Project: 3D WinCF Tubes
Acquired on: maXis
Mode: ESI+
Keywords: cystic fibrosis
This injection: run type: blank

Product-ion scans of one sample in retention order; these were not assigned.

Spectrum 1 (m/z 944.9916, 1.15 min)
944.998/100%
176.027/57%
624.910/57%
830.113/56%
538.291/50%
312.275/45%
183.099/44%
560.938/44%
858.030/44%
893.500/44%
932.340/42%
613.804/38%
834.942/35%
942.901/35%
644.945/33%
799.732/31%
629.939/30%
785.278/29%

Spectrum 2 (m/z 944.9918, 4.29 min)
944.994/100%
734.898/40%
112.896/38%
309.268/37%
333.922/37%
192.963/37%
161.017/36%
727.791/35%
322.088/35%
754.349/35%
553.941/34%
538.900/33%
82.941/32%
537.959/32%
857.139/32%
495.992/30%
460.900/30%
558.188/30%

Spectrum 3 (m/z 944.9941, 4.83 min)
944.995/100%
305.167/75%
134.998/74%
205.048/70%
708.851/69%
703.321/67%
175.034/66%
562.182/65%
699.325/63%
663.068/61%
497.006/60%
531.161/60%
635.379/60%
155.084/59%
840.074/56%
120.986/55%
392.977/55%
766.689/55%

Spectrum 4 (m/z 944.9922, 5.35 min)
944.998/100%
126.052/62%
115.035/48%
709.090/46%
911.068/46%
534.966/46%
668.824/46%
750.364/46%
733.040/43%
161.972/42%
622.909/42%
787.000/42%
140.045/42%
512.863/42%
924.739/42%
347.927/41%
577.906/41%
626.691/41%

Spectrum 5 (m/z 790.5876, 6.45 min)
117.091/100%
175.132/100%
184.071/47%
233.178/34%
291.215/25%
790.593/24%
118.095/20%
292.215/14%
651.533/14%
104.102/13%
166.068/13%
239.233/13%
526.603/12%
176.138/12%
465.346/12%
115.071/12%
82.943/12%
446.941/11%

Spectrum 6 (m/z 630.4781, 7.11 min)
242.285/100%
133.088/14%
205.948/12%
314.164/12%
288.943/12%
475.867/12%
287.007/11%
210.091/11%
265.920/11%
117.087/10%
152.079/10%
283.003/10%
331.149/10%
267.182/9%
309.192/9%
86.094/9%
573.037/9%
336.976/8%

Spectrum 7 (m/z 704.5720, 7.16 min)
184.073/100%
392.114/12%
359.034/11%
589.316/11%
687.021/11%
149.052/10%
294.207/10%
175.047/10%
156.039/9%
516.769/9%
184.922/9%
293.212/8%
330.989/8%
308.217/8%
147.918/8%
454.284/8%
685.241/8%
280.953/8%

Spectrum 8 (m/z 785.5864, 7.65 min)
184.074/100%
87.043/15%
781.536/14%
124.999/14%
344.857/14%
722.529/14%
140.076/13%
524.330/13%
590.368/13%
218.924/13%
723.566/13%
254.147/12%
272.961/12%
385.237/12%
782.562/12%
781.823/12%
661.007/12%
117.091/11%

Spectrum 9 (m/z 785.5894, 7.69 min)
184.073/100%
722.473/12%
185.077/9%
388.251/8%
782.559/8%
186.078/8%
124.120/7%
86.094/7%
104.103/7%
435.028/7%
233.166/7%
401.009/6%
594.531/6%
520.332/6%
537.493/6%
261.166/6%
524.307/6%
520.808/6%

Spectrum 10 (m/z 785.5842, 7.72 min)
184.073/100%
522.792/10%
781.563/10%
138.937/9%
88.051/9%
350.301/9%
148.180/9%
243.914/9%
507.153/8%
186.072/8%
122.152/8%
327.951/8%
117.115/8%
250.912/7%
537.871/7%
601.315/7%
747.491/7%
240.860/7%

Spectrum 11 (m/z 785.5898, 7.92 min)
184.073/100%
185.073/14%
86.094/13%
146.984/7%
782.571/6%
130.026/6%
785.590/6%
115.076/6%
454.907/5%
186.075/5%
561.278/5%
323.935/5%
611.964/5%
198.859/4%
292.908/4%
309.842/4%
723.491/4%
422.846/4%

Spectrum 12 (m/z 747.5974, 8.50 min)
184.074/100%
185.073/16%
605.549/13%
252.264/11%
606.545/11%
413.270/11%
205.156/10%
180.043/10%
263.333/10%
745.546/10%
579.426/10%
603.533/10%
203.063/9%
747.587/9%
106.965/9%
231.095/9%
273.046/9%
604.525/9%

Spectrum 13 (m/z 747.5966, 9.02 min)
184.074/100%
605.548/15%
185.075/13%
265.249/10%
603.531/9%
606.553/9%
607.561/8%
318.822/8%
186.072/8%
131.046/8%
690.104/8%
337.272/7%
122.944/7%
747.605/7%
242.284/7%
259.140/7%
226.106/7%
310.276/7%

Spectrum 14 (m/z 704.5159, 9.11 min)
184.072/100%
563.508/30%
125.001/22%
185.080/20%
564.499/18%
186.078/16%
225.278/16%
104.110/15%
242.290/15%
458.318/15%
163.150/15%
259.165/15%
604.443/14%
227.189/13%
255.155/13%
567.753/13%
89.063/13%
561.523/13%

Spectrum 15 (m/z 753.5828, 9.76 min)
184.074/100%
753.573/36%
570.523/28%
329.202/21%
694.525/20%
695.505/17%
292.223/16%
175.133/16%
571.526/14%
571.467/14%
88.047/13%
110.108/13%
117.091/13%
87.046/13%
125.000/12%
695.451/12%
104.059/12%
233.169/12%

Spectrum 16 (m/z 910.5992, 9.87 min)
577.515/100%
162.078/39%
578.531/24%
313.272/20%
339.294/20%
183.110/17%
229.146/15%
246.154/15%
333.758/15%
577.594/15%
528.228/14%
223.153/14%
522.883/14%
315.872/13%
87.044/13%
683.305/13%
397.755/13%
305.982/12%

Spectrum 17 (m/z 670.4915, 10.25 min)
157.122/100%
203.127/47%
233.177/31%
177.126/27%
332.249/18%
291.216/15%
117.093/15%
131.073/15%
331.239/14%
196.021/13%
201.110/13%
366.280/13%
576.396/13%
101.098/13%
282.194/13%
87.041/12%
145.083/12%
253.219/12%

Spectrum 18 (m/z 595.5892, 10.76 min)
264.270/100%
265.271/47%
252.269/31%
309.328/31%
284.290/26%
282.278/24%
310.310/21%
538.295/20%
165.093/18%
283.287/15%
312.309/15%
475.290/15%
327.335/15%
399.228/14%
205.110/14%
308.328/14%
592.466/14%
206.902/13%

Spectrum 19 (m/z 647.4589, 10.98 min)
264.266/100%
647.458/65%
282.281/35%
280.259/24%
265.274/24%
262.252/24%
347.175/23%
252.264/22%
629.604/21%
645.534/21%
90.979/16%
362.303/16%
250.248/15%
381.325/15%
210.896/15%
266.287/15%
628.589/14%
89.064/14%

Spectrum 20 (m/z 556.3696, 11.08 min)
465.512/100%
133.091/76%
357.063/68%
87.048/65%
177.113/65%
106.858/63%
205.193/63%
284.319/63%
327.225/62%
105.033/59%
264.276/59%
134.019/58%
331.225/58%
227.258/55%
384.168/55%
221.144/54%
537.397/54%
125.054/53%

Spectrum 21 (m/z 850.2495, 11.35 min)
355.068/100%
371.104/57%
299.064/37%
356.073/35%
431.095/34%
281.053/34%
430.093/31%
359.026/30%
445.118/29%
429.092/29%
360.028/27%
447.130/21%
372.104/20%
223.059/20%
300.298/18%
357.072/17%
204.136/17%
361.027/17%

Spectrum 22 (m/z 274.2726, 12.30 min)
175.063/100%
130.063/36%
188.073/35%
146.057/30%
147.064/24%
148.087/20%
231.143/20%
107.062/18%
202.088/18%
185.109/16%
202.127/14%
215.091/14%
161.070/12%
118.066/12%
179.960/12%
214.124/12%
94.061/12%
200.069/12%

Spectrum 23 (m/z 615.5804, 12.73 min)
615.583/100%
87.042/29%
117.089/22%
169.200/16%
212.072/14%
279.190/14%
368.913/14%
192.108/13%
200.069/13%
156.138/13%
213.008/13%
129.992/13%
237.929/13%
321.037/12%
267.273/12%
427.194/11%
111.114/11%
234.178/11%

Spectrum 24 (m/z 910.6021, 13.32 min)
577.514/100%
578.522/51%
910.608/30%
162.075/28%
282.889/22%
563.501/20%
579.515/19%
226.948/19%
144.080/16%
446.894/14%
266.256/14%
356.083/14%
186.077/13%
587.299/13%
817.298/13%
447.891/13%
580.521/13%
907.515/13%

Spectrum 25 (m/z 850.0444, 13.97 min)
807.999/100%
809.988/15%
809.003/14%
688.683/11%
420.763/11%
554.791/11%
427.263/11%
644.535/11%
796.676/10%
546.842/10%
569.800/10%
359.015/9%
770.363/9%
409.343/9%
560.824/9%
459.232/9%
721.384/9%
696.997/8%
